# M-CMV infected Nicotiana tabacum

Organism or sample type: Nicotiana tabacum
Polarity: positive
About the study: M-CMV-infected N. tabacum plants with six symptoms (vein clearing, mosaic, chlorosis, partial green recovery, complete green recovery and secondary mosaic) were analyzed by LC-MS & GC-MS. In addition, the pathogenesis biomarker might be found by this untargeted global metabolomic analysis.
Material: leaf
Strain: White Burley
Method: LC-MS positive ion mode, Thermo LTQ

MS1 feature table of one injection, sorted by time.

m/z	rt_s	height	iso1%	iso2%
373.4	216	1.7e4	-	-
342.9	216	1.7e4	-	-
463.1	216	1.7e4	-	-
499.6	216	1.6e4	-	-
587.4	216	1.5e4	-	-
592.7	216	1.5e4	-	-
427.5	216	1.5e4	-	-
564.4	216	1.5e4	49	-
902.4	216	1.2e4	-	-
568.4	216	1.2e4	-	-
381.4	217	5.1e4	-	-
330.2	217	4.7e4	-	-
414.6	217	4.1e4	-	-
445.2	217	3.2e4	-	-
240.2	217	3.1e4	-	-
617.3	217	3.0e4	-	-
337.2	217	2.7e4	-	-
420.3	217	2.7e4	41	-
331.2	217	2.7e4	-	-
363.9	217	2.1e4	-	-
452.2	217	2.0e4	-	-
422.3	217	1.6e4	-	-
516.3	217	1.3e4	-	-
430.9	217	1.3e4	-	-
584.9	217	1.3e4	-	-
609.9	217	5.2e4	-	-
405.1	217	4.3e4	-	-
903.2	217	2.1e4	-	-
369.2	217	1.9e4	-	-
419.3	217	1.7e4	-	-
325.4	217	1.5e4	-	-
351.9	217	1.5e4	-	-
475.4	217	1.4e4	-	-
409.3	217	1.4e4	-	-
397.4	217	1.3e4	-	-
134.1	217	6.9e4	-	-
408.2	217	2.3e4	-	-
140.1	217	2.1e4	-	-
537.2	217	1.8e4	-	-
444.3	217	1.5e4	-	-
